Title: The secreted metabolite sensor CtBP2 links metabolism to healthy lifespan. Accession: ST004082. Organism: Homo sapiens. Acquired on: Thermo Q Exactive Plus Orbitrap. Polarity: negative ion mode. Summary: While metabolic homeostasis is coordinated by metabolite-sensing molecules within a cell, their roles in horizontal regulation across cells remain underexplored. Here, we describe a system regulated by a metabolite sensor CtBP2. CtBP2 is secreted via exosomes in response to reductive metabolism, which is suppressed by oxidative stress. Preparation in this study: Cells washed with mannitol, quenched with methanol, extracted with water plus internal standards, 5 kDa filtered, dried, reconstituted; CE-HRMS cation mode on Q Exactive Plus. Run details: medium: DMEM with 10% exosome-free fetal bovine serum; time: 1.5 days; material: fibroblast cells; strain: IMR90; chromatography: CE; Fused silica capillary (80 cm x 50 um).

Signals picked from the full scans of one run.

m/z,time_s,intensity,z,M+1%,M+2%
181.072,752,3.5e4,-,-,-
154.947,752,5.1e3,-,-,-
98.974,753,8.1e3,-,-,-
174.947,753,5.1e4,-,-,-
155.002,754,1.7e4,-,-,-
216.928,754,1.2e4,-,-,-
176.936,755,4.8e4,-,-,-
76.970,756,2.0e4,-,-,-
96.960,756,9.5e3,-,-,-
175.036,758,1.7e4,1,7,-
215.981,758,6.7e3,-,-,-
273.013,758,5.9e3,-,-,-
158.925,758,1.4e4,-,-,-
370.989,758,7.1e3,-,-,-
132.030,759,6.2e3,-,-,-
252.486,759,4.4e4,1,4,-
505.978,760,6.1e4,1,13,4
134.047,760,6.4e3,-,-,-
432.970,760,5.7e3,-,-,-
603.955,760,5.5e3,-,-,-
346.055,760,4.9e3,-,-,-
161.045,760,2.3e4,-,-,-
252.987,760,6.1e3,-,-,-
370.924,760,5.4e3,-,-,-
94.981,761,5.6e4,-,-,-
161.045,763,3.5e4,1,9,-
259.022,763,9.1e3,-,-,-
96.968,765,8.0e3,-,-,-
110.985,766,2.5e4,-,-,-
306.939,766,1.0e4,-,-,-
181.072,767,3.5e4,-,-,-
76.970,767,2.0e4,-,-,-
208.962,767,1.2e4,-,-,-
308.978,767,9.8e3,-,-,-
404.915,767,6.9e3,-,-,-
96.959,767,6.7e3,-,-,-
75.561,767,2.0e4,-,-,-
153.985,767,5.0e3,-,-,-
108.996,768,4.3e4,-,-,-
211.001,768,9.1e3,-,-,-
80.963,768,7.0e3,-,-,-
96.960,769,8.9e3,-,-,-
290.967,770,1.2e4,-,-,-
414.845,770,8.5e3,-,-,-
275.017,770,6.3e3,-,-,-
555.994,771,6.6e3,-,-,-
80.963,773,5.4e3,-,-,-
94.981,774,5.2e4,-,-,-
76.970,774,2.1e4,-,-,-
194.988,775,6.0e3,-,-,-
176.936,775,4.4e4,-,-,-
73.029,776,1.3e4,-,-,-
75.561,777,2.2e4,-,-,-
110.976,777,5.4e3,-,-,-
98.974,778,8.8e3,-,-,-
176.936,780,4.8e4,-,-,-
76.970,782,2.0e4,-,-,-
94.981,782,5.5e4,-,-,-
108.996,783,4.1e4,-,-,-
158.925,783,1.3e4,-,-,-
444.972,784,5.3e3,-,-,-
108.996,785,4.1e4,-,-,-
174.947,786,5.4e4,-,-,-
181.072,786,3.1e4,-,-,-
155.002,786,1.5e4,-,-,-
98.974,786,8.7e3,-,-,-
76.970,786,2.0e4,-,-,-
181.072,788,3.3e4,-,-,-
94.980,789,6.0e4,-,-,-
236.902,790,1.2e4,-,-,-
76.970,791,2.1e4,-,-,-
96.959,792,7.1e3,-,-,-
158.925,793,1.4e4,-,-,-
154.947,793,5.7e3,-,-,-
94.981,794,5.4e4,-,-,-
176.936,794,4.7e4,-,-,-
108.996,794,4.4e4,-,-,-
76.970,795,2.0e4,-,-,-
387.044,796,1.1e4,1,15,-
144.030,796,6.8e3,-,-,-
94.981,798,5.6e4,-,-,-
289.068,798,2.1e4,1,13,-
271.057,798,1.0e4,-,-,-
485.021,798,5.1e3,-,-,-
75.561,799,2.1e4,-,-,-
73.029,799,1.3e4,-,-,-
280.983,799,5.9e3,-,-,-
328.923,800,3.9e4,-,-,-
108.996,800,4.0e4,-,-,-
98.974,800,8.8e3,-,-,-
76.970,802,2.1e4,-,-,-
377.911,802,7.6e3,-,-,-
108.996,803,3.9e4,-,-,-
98.974,803,9.6e3,-,-,-
214.978,803,5.7e3,-,-,-
322.970,803,5.9e3,2,27,-
75.561,804,2.1e4,-,-,-
76.970,804,2.0e4,-,-,-
371.958,804,5.0e3,2,36,-
108.996,804,4.4e4,-,-,-
80.963,804,6.2e3,-,-,-
94.981,807,4.8e4,-,-,-
158.925,808,1.8e4,-,-,-
216.928,808,1.4e4,-,-,-
98.974,810,1.5e4,-,-,-
388.944,810,1.3e4,-,-,-
490.881,810,5.0e3,-,-,-
390.900,811,1.7e5,1,1,4
176.936,811,8.9e4,-,-,-
174.947,811,5.5e4,-,-,-
586.854,811,5.3e4,-,-,-
684.830,811,1.7e4,-,-,-
294.927,811,8.8e3,-,-,-
806.753,811,7.7e3,-,-,-
791.321,811,5.3e3,-,-,-
314.905,811,9.1e3,-,-,-
181.072,812,1.0e5,1,5,-
279.048,812,3.9e4,1,9,-
241.093,812,2.9e4,1,5,-
377.025,812,2.2e4,-,-,-
488.877,813,9.1e4,-,-,-
158.925,813,2.3e4,-,-,-
412.882,813,1.2e4,-,-,-
288.940,813,3.2e4,1,6,-
337.928,813,8.5e3,-,-,-
904.730,813,7.4e3,-,-,-
610.799,814,4.5e4,-,-,-
94.981,814,4.3e4,-,-,-
75.561,814,2.0e4,-,-,-
578.887,814,1.3e4,-,-,-
498.921,814,1.1e4,-,-,-
248.957,814,1.4e4,-,-,-
418.955,816,7.8e3,1,12,-
73.029,816,1.3e4,1,7,-
338.988,817,1.7e4,1,6,-
208.974,817,5.5e3,-,-,-
168.991,818,1.0e4,-,-,-
147.030,819,3.2e4,-,-,-
76.970,819,1.9e4,-,-,-
94.981,820,5.7e4,-,-,-
194.988,820,7.2e3,-,-,-
131.035,821,5.5e3,-,-,-
80.963,821,6.2e3,-,-,-
76.970,822,1.8e4,-,-,-
342.983,822,6.3e3,-,-,-
108.996,823,3.6e4,-,-,-
129.019,823,5.2e3,-,-,-
147.030,824,7.8e4,1,7,2
76.970,824,1.7e4,-,-,-
181.072,825,3.1e4,-,-,-
75.561,825,2.0e4,-,-,-
245.006,825,1.5e4,-,-,-
129.019,825,5.2e3,-,-,-
96.960,826,7.5e3,-,-,-
75.561,827,1.9e4,-,-,-
176.936,828,5.0e4,-,-,-
76.970,828,2.0e4,-,-,-
432.856,828,1.1e4,-,-,-
176.936,832,4.7e4,-,-,-
181.072,832,3.3e4,-,-,-
76.970,832,2.0e4,-,-,-
96.960,832,9.0e3,-,-,-
108.996,832,4.4e4,-,-,-
78.960,833,5.8e3,-,-,-
73.029,835,1.3e4,-,-,-
98.974,835,1.0e4,-,-,-
555.994,835,5.8e3,-,-,-
176.936,837,4.1e4,-,-,-
75.561,838,2.1e4,-,-,-
98.974,838,1.0e4,-,-,-
513.928,839,1.1e4,-,-,-
158.484,840,5.4e4,2,12,-
317.974,840,9.5e4,1,9,9
415.951,840,4.3e4,1,12,-
80.963,840,6.2e3,-,-,-
147.030,840,5.5e3,-,-,-
176.936,841,4.3e4,-,-,-
108.996,841,4.1e4,-,-,-
237.010,841,1.8e4,1,16,-
159.481,841,6.1e3,-,-,-
96.960,841,7.7e3,-,-,-
94.981,843,5.4e4,-,-,-
108.996,843,3.7e4,-,-,-
560.898,844,6.2e3,-,-,-
481.166,844,1.0e4,1,23,-
168.991,845,1.5e5,-,-,-
338.988,845,7.3e4,-,-,-
266.967,845,5.7e4,1,5,-
76.970,845,2.0e4,-,-,-
508.986,845,5.5e3,-,-,-
436.965,845,2.4e4,-,-,-
495.182,845,7.7e3,-,-,-
339.992,846,5.0e3,-,-,-
169.994,846,5.0e3,-,-,-
364.944,847,5.5e4,1,4,-
462.921,847,1.5e4,-,-,-
176.936,848,5.0e4,-,-,-
181.072,848,3.6e4,-,-,-
555.993,848,5.4e3,-,-,-
80.963,849,5.2e3,-,-,-
